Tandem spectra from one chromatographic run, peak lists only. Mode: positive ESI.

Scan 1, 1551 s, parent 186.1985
mz,intensity
133.104,999
141.016,767
107.087,715
109.103,502
123.119,479
151.114,461
105.072,259
141.141,194
169.126,149
109.067,139
111.082,138
172.982,118
123.082,97
134.108,94
114.094,84
159.026,81
123.005,73
155.034,68

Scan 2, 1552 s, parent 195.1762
mz,intensity
177.167,999
167.026,612
121.103,352
149.015,293
163.042,147
163.077,142
181.014,133
161.099,131
137.135,127
107.088,120
177.010,109
131.004,97
178.171,93
135.119,79
179.111,79
162.963,64
113.098,63
185.036,59

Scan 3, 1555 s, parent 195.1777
mz,intensity
167.026,999
177.167,586
149.015,474
121.103,208
181.012,195
177.011,169
163.043,157
131.004,141
163.078,129
161.100,106
185.037,89
166.990,88
162.962,82
137.135,76
107.088,75
179.109,65
178.171,56
167.072,54

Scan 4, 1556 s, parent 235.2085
mz,intensity
111.119,999
235.209,707
217.198,584
129.130,480
221.072,356
112.122,324
217.109,303
173.084,282
175.151,235
177.167,226
203.025,207
109.104,199
130.133,157
191.182,150
155.074,147
207.055,147
221.038,143
203.131,141

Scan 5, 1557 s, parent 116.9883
mz,intensity
100.114,999
100.078,265
115.056,109
99.046,82
101.061,59
100.995,23

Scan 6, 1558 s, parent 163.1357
mz,intensity
145.068,999
121.067,842
105.035,790
149.033,728
117.072,703
122.099,314
132.083,311
129.057,296
147.048,265
130.066,264
115.055,256
120.104,212
147.065,190
127.079,175
115.076,155
111.046,146
150.032,145
144.067,143

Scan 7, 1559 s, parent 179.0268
mz,intensity
179.026,999
165.010,548
163.078,534
105.036,452
151.030,331
165.041,305
161.032,262
151.045,257
161.098,252
119.088,250
161.135,210
163.135,197
129.057,182
121.067,166
161.061,142
169.042,132
146.998,105
115.077,105

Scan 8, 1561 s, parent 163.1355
mz,intensity
145.068,999
105.035,896
149.032,882
121.066,819
117.071,683
132.083,371
122.099,344
115.055,277
130.065,274
147.046,270
129.058,241
127.077,213
147.069,200
131.021,166
120.103,161
144.069,150
150.033,148
115.076,137

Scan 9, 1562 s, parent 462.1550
mz,intensity
359.034,999
445.130,728
429.098,645
167.059,466
430.100,198
446.130,196
360.033,191
223.067,167
447.112,110
357.060,99
225.044,84
149.045,70
133.088,47
177.118,46
448.110,39
447.169,36
239.100,35
175.103,33

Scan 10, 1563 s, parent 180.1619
mz,intensity
153.010,999
163.079,855
105.035,639
134.999,637
149.026,572
116.988,534
167.024,345
163.042,325
123.046,309
163.136,249
121.067,239
138.993,232
166.990,230
139.021,211
167.057,206
98.976,168
120.983,164
145.067,115

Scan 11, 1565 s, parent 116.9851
mz,intensity
100.114,999
100.078,195
115.056,151
99.044,70
101.063,51
100.993,35
98.102,26
98.986,24

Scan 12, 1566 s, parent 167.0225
mz,intensity
111.023,999
153.010,520
134.999,395
116.988,315
138.994,147
120.083,144
120.983,104
105.035,94
139.053,94
135.046,52
139.029,50
167.025,39
121.086,36
121.019,34
121.102,32
151.098,31
139.074,29
149.021,28

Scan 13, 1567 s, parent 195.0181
mz,intensity
167.026,999
149.015,490
177.167,469
195.020,436
163.043,198
181.012,190
163.077,190
177.011,171
121.103,154
131.004,150
161.099,146
185.036,104
179.110,87
166.990,86
162.963,86
167.070,65
180.976,62
163.004,60

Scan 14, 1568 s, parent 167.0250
mz,intensity
111.023,999
153.010,799
134.999,613
116.988,473
138.994,232
120.083,174
120.983,170
105.035,126
139.054,81
139.029,65
167.025,62
135.046,60
121.087,57
121.019,53
121.101,40
151.099,37
149.024,36
102.971,34

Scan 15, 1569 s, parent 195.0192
mz,intensity
167.026,999
177.167,604
149.015,467
195.020,449
121.103,228
181.013,205
163.042,205
177.010,174
163.078,171
131.004,163
161.099,129
185.036,98
162.963,88
137.135,83
166.989,83
107.087,82
179.110,78
163.002,60

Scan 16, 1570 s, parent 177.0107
mz,intensity
163.048,999
149.025,694
121.103,414
167.027,361
159.083,186
129.056,180
115.078,161
107.088,144
131.088,131
162.961,125
164.049,110
161.086,108
135.120,107
143.073,106
111.046,100
145.039,89
158.966,88
144.068,85

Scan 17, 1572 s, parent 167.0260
mz,intensity
111.023,999
153.010,896
134.999,665
116.988,500
138.994,265
120.083,218
120.983,172
105.035,122
139.054,99
139.029,82
135.046,65
167.025,59
121.087,53
121.019,48
151.099,46
98.977,42
149.024,39
102.972,36

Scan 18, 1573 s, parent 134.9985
mz,intensity
109.013,999
107.051,681
116.073,345
107.087,288
135.000,282
116.987,207
133.031,156
117.074,154
103.041,138
102.094,131
105.071,131
120.084,111
121.092,111
117.091,98
108.082,96
121.969,95
106.072,86
119.085,83

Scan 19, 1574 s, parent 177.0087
mz,intensity
163.048,999
149.025,644
167.027,411
121.104,172
159.082,158
115.077,146
111.046,133
161.085,127
131.088,122
129.057,119
143.072,115
162.961,113
145.038,98
144.068,91
164.049,84
131.004,80
141.095,64
117.072,63

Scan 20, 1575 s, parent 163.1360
mz,intensity
149.032,999
145.068,824
105.035,755
121.067,717
117.072,672
122.099,390
132.083,336
130.067,316
129.057,298
147.046,249
115.055,228
120.104,197
147.068,176
115.076,156
150.032,149
111.046,148
106.067,148
131.021,147

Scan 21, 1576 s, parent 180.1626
mz,intensity
153.010,999
163.078,859
134.999,738
105.035,631
149.026,594
116.988,540
163.043,358
123.046,346
138.994,303
167.026,288
163.136,272
167.056,246
166.989,233
139.020,228
120.983,212
121.067,210
120.084,117
98.977,115

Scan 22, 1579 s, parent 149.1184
mz,intensity
131.052,999
132.105,767
105.036,475
116.072,403
103.056,267
134.999,219
121.103,191
115.078,180
116.988,175
115.041,166
131.086,159
105.072,146
132.083,140
133.068,118
130.088,113
107.076,111
121.067,99
133.033,91

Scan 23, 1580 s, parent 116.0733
mz,intensity
116.073,999
99.050,15
100.076,11
98.067,10
100.995,8
97.066,7
99.080,5

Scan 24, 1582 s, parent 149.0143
mz,intensity
131.051,999
132.104,713
116.072,494
105.035,373
103.057,303
130.052,208
121.103,206
135.000,193
105.072,162
116.986,153
131.089,152
132.085,147
115.041,142
114.094,141
115.079,137
133.035,127
121.068,124
117.067,122

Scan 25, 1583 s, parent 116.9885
mz,intensity
100.114,999
100.078,300
115.057,181
99.049,42
101.060,28

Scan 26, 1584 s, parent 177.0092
mz,intensity
163.049,999
149.025,596
121.103,463
167.027,355
129.057,194
159.083,182
107.087,169
115.078,152
111.046,135
161.084,121
143.073,120
131.087,113
135.119,110
162.962,109
164.049,101
144.069,83
131.004,82
145.037,81

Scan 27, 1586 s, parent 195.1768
mz,intensity
167.026,999
177.167,839
149.015,502
121.103,285
163.043,183
163.078,181
181.012,180
177.011,165
131.004,150
161.098,125
137.135,119
107.087,101
166.989,100
185.037,88
162.963,75
135.119,73
179.109,73
178.171,66

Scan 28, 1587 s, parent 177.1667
mz,intensity
163.048,999
149.025,678
177.167,411
121.104,391
167.027,376
129.057,270
115.078,195
143.073,163
111.046,156
107.087,144
161.086,136
159.083,129
131.088,129
162.962,121
164.049,119
135.119,94
158.967,81
131.003,76

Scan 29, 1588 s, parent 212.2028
mz,intensity
177.167,999
121.104,777
195.125,564
133.088,429
195.020,402
167.026,374
179.027,306
107.087,251
135.119,223
149.063,203
166.989,188
137.135,185
109.103,175
149.015,170
181.005,167
180.030,148
177.012,139
153.010,134

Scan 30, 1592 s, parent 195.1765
mz,intensity
177.167,999
167.026,789
149.015,389
121.103,357
163.043,196
163.078,190
181.013,143
161.099,140
177.011,139
137.135,135
107.087,129
131.004,128
135.119,94
178.170,83
179.110,83
185.036,80
166.989,73
162.962,68

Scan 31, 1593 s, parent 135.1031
mz,intensity
109.013,999
107.051,455
107.088,275
116.073,229
117.072,202
121.092,121
105.071,107
108.084,105
133.030,95
120.083,93
116.988,89
103.043,88
102.093,84
106.070,81
115.056,75
119.088,72
108.055,70
117.095,66

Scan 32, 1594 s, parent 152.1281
mz,intensity
134.999,999
116.988,811
135.104,724
138.994,460
135.047,356
120.983,303
117.093,210
109.067,203
107.087,190
120.022,181
138.033,178
139.028,177
120.046,168
121.041,165
137.032,153
119.020,135
109.104,124
105.071,121

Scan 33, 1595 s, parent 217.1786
mz,intensity
111.119,999
129.130,203
202.992,198
183.105,184
129.071,181
173.084,159
184.981,158
155.073,136
169.088,114
151.078,114
125.099,95
111.046,94
112.122,71
175.121,68
123.082,65
125.062,60
165.094,60
140.991,56

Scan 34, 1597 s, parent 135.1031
mz,intensity
109.012,999
107.051,568
116.073,276
107.087,229
117.073,180
133.030,132
116.988,124
105.072,101
108.082,101
121.091,101
119.086,86
121.970,81
102.092,78
106.069,66
103.041,66
115.057,65
118.071,65
120.082,62

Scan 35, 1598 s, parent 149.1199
mz,intensity
131.052,999
132.104,628
105.036,456
103.057,218
116.072,214
132.082,176
115.041,169
121.102,154
131.089,143
134.999,139
121.030,133
107.076,128
132.055,127
105.070,120
115.078,116
117.073,108
114.093,100
133.069,99

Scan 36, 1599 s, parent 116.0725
mz,intensity
116.073,999
97.068,10
100.998,9
99.045,9
97.086,8
98.986,5

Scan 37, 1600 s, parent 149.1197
mz,intensity
131.052,999
132.104,680
105.035,408
116.074,357
103.056,271
134.999,183
105.072,171
115.041,160
116.988,133
114.094,128
131.088,124
121.102,118
117.059,103
121.067,100
133.067,99
132.056,98
117.074,93
130.089,91

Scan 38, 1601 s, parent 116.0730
mz,intensity
116.073,999
99.045,18
100.078,14
100.993,6
114.094,5

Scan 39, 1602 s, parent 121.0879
mz,intensity
107.075,999
106.068,500
105.071,438
103.054,196
102.091,119
105.034,113
104.052,62
102.069,38
114.027,36
109.078,35
119.093,33
107.049,29
103.095,25
106.033,24
119.071,23
107.894,23

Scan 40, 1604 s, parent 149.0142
mz,intensity
131.052,999
132.105,674
105.035,433
116.074,407
103.057,303
121.103,256
130.053,214
115.041,203
135.000,169
131.087,158
105.074,140
113.062,139
116.989,124
117.076,121
107.076,121
133.066,116
117.058,96
130.089,94

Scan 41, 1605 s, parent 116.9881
mz,intensity
100.114,999
100.076,237
115.055,188
99.047,94
101.062,41
101.906,21

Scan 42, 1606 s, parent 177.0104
mz,intensity
163.048,999
149.025,690
167.026,376
115.077,190
129.057,175
159.083,161
111.046,130
131.088,126
143.072,125
121.104,119
161.085,114
162.962,110
164.049,109
144.067,102
117.074,89
145.037,85
131.004,76
141.093,68

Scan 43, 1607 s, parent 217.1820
mz,intensity
111.119,999
129.130,209
183.105,194
202.992,173
129.071,172
184.982,147
173.085,136
169.088,116
151.078,116
155.073,113
111.046,85
125.098,75
123.082,68
175.123,60
112.124,57
140.992,57
125.062,53
188.973,52

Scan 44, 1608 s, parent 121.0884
mz,intensity
107.075,999
106.067,539
105.072,492
103.056,259
102.092,168
105.037,114
104.054,101
119.088,56
112.042,42
112.030,30
107.051,26
118.068,22
114.026,21

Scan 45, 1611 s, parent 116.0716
mz,intensity
116.073,999
99.048,15
98.066,7
100.047,5
100.993,5
98.991,5

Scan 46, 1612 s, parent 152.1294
mz,intensity
135.104,999
134.999,901
116.988,655
135.046,410
138.994,386
120.983,290
109.067,285
117.093,270
107.088,249
121.041,202
138.032,149
139.030,146
137.032,141
109.102,137
119.021,127
105.072,108
120.045,107
120.023,105

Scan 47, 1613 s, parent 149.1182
mz,intensity
131.052,999
132.104,539
116.073,309
105.036,282
103.056,203
105.071,182
121.102,171
115.041,151
107.075,141
131.087,131
114.094,122
149.118,112
132.083,109
133.067,103
132.060,103
117.074,98
135.000,93
121.067,92

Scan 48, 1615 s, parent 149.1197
mz,intensity
131.052,999
132.104,629
105.035,459
103.056,292
116.073,288
105.072,185
107.076,182
114.093,158
131.084,155
121.104,154
121.029,144
134.998,140
115.041,130
115.077,124
116.987,114
132.081,113
121.067,106
132.053,97

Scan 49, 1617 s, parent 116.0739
mz,intensity
116.073,999
99.047,22
100.995,10
114.092,7
100.074,6
97.067,6

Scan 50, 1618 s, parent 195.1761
mz,intensity
177.167,999
167.026,884
149.015,452
121.103,357
163.043,209
163.078,184
161.099,183
181.013,179
177.011,161
107.087,147
137.135,141
131.004,137
179.110,121
162.963,115
135.119,82
185.036,82
178.171,78
180.975,77

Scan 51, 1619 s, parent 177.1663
mz,intensity
163.048,999
149.025,847
177.167,654
129.057,627
121.103,609
167.027,370
115.077,206
161.084,201
143.072,194
107.088,192
159.083,178
111.046,156
131.088,155
164.050,144
162.961,130
135.119,114
158.967,104
117.072,101

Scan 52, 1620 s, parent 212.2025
mz,intensity
177.167,999
121.103,882
195.125,360
133.088,290
107.087,268
195.020,267
167.025,250
137.135,238
135.119,216
179.026,180
109.103,174
149.062,151
181.007,110
149.014,106
166.990,100
178.170,96
177.128,95
183.021,91

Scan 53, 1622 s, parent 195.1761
mz,intensity
177.167,999
167.026,748
149.015,360
121.103,345
163.042,195
161.099,163
181.012,155
163.078,149
137.135,134
177.011,128
107.087,127
131.004,118
179.110,96
135.119,95
178.171,82
162.962,78
185.036,63
163.003,58

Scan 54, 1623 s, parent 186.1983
mz,intensity
133.103,999
141.016,922
107.087,849
109.103,621
123.119,536
151.114,454
105.072,286
141.141,192
111.082,187
169.124,181
172.981,156
109.067,154
114.093,124
159.027,109
123.082,105
155.157,99
108.091,94
158.964,94

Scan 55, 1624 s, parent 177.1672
mz,intensity
163.048,999
149.025,901
129.057,575
177.167,532
121.103,435
167.027,306
115.078,231
161.085,205
143.073,201
159.083,182
164.049,176
107.087,175
111.046,162
131.088,143
162.962,134
135.119,102
158.966,100
117.073,95

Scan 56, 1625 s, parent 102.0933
mz,intensity
102.093,999
99.069,6

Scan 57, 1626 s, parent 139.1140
mz,intensity
121.042,999
139.114,392
121.103,97
122.045,59

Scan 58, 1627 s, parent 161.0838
mz,intensity
133.067,999
129.057,781
144.068,683
115.077,399
101.061,377
111.046,264
143.109,236
117.072,150
130.053,141
143.086,134
116.073,125
125.097,120
127.077,118
115.056,116
105.072,112
151.046,110
127.037,96
129.092,89

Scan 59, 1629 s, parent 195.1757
mz,intensity
177.167,999
167.026,642
121.103,374
149.015,328
163.042,203
161.099,171
163.078,168
137.135,134
181.012,130
107.087,128
179.109,116
177.011,113
131.004,111
135.119,89
162.962,87
178.170,87
167.977,63
113.098,60

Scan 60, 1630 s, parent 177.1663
mz,intensity
163.048,999
149.025,766
177.167,620
121.104,565
129.057,400
167.027,333
107.087,238
115.077,198
143.073,198
111.047,173
161.089,154
159.083,150
164.048,134
131.088,129
135.120,114
117.072,105
158.966,98
162.962,96

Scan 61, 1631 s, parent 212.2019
mz,intensity
177.167,999
121.103,863
195.125,305
195.020,261
107.087,259
133.088,243
135.119,237
167.026,226
137.135,225
109.103,195
179.026,191
149.062,131
166.989,110
178.170,99
180.029,96
149.015,90
181.007,89
183.021,87

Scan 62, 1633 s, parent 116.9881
mz,intensity
100.114,999
100.077,320
115.057,277
99.045,81
101.064,70
98.013,24

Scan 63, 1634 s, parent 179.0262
mz,intensity
179.027,999
105.036,612
165.010,607
163.078,568
165.040,333
151.031,324
161.032,310
161.098,265
129.056,260
119.088,245
161.135,202
121.066,194
169.042,174
161.063,163
163.135,158
147.000,127
111.046,120
115.078,115

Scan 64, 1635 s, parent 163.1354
mz,intensity
105.036,999
149.032,979
145.067,966
121.067,734
117.072,657
122.098,381
147.047,355
115.055,314
132.083,301
130.067,245
129.057,240
120.104,214
150.032,197
147.065,193
127.077,191
131.021,186
144.068,153
135.047,148

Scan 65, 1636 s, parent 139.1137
mz,intensity
121.042,999
139.114,532
121.103,101
122.045,55

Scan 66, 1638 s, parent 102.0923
mz,intensity
102.094,999
102.130,474
101.080,173
102.056,14

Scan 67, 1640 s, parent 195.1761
mz,intensity
177.167,999
167.026,541
121.104,348
149.015,269
137.135,127
107.087,115
163.043,102
181.012,97
163.078,93
177.010,90
131.004,87
178.171,86
135.119,75
161.099,68
185.037,59
109.103,49
162.963,49
113.098,48

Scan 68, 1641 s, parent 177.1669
mz,intensity
163.048,999
149.024,639
177.167,568
121.103,473
167.026,420
129.057,414
115.077,199
107.088,183
111.046,181
161.085,175
159.082,173
143.073,139
164.049,137
162.961,137
131.088,121
145.037,101
135.118,101
144.068,100

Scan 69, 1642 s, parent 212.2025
mz,intensity
177.167,999
121.103,872
195.125,514
195.020,384
133.088,380
167.025,337
107.087,264
135.120,260
179.027,244
137.135,217
109.103,185
166.990,172
149.062,162
153.010,156
181.006,148
149.014,138
177.010,122
183.021,117

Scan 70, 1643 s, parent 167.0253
mz,intensity
111.023,999
153.010,379
134.999,296
116.988,221
138.994,109
120.083,105
139.054,83
120.983,71
105.035,59
139.029,35
135.046,30
121.087,27
167.026,25
151.099,23
121.019,21

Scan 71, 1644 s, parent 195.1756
mz,intensity
167.026,999
177.167,777
149.015,484
121.103,268
181.011,183
163.042,175
131.004,161
163.078,161
177.011,160
161.099,115
166.990,106
137.135,96
185.036,91
167.977,90
107.087,89
179.110,89
162.963,73
135.119,67

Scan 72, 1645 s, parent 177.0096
mz,intensity
163.048,999
149.024,603
167.026,518
121.103,292
159.082,182
115.078,153
129.057,145
143.073,144
161.085,133
111.046,118
131.088,116
144.068,115
162.962,111
107.088,96
164.050,90
131.005,85
117.073,84
145.036,82

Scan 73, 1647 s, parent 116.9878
mz,intensity
100.113,999
100.077,311
115.059,107
99.045,55
98.073,51
98.999,43

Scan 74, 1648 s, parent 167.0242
mz,intensity
111.023,999
153.010,731
134.999,581
116.988,427
138.994,220
120.083,187
120.983,143
105.036,97
139.054,91
139.029,81
135.046,58
121.087,52
167.026,45
121.019,44
151.099,32
149.019,32
98.977,30
150.095,29

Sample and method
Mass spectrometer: Bruker qTOF
Preparation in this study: 1 micromolar amino acid standard mix analysed on a Bruker HD qTOF.
Study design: A 1 micromolar amino acid standard mix was measured on a Bruker qTOF mass spectrometer, likely as a reference dataset for GNPS. There is no biological comparison.
Material: amino acid standard mix, 1 micromolar
Run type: standard
Project: amino acid standard
Accession: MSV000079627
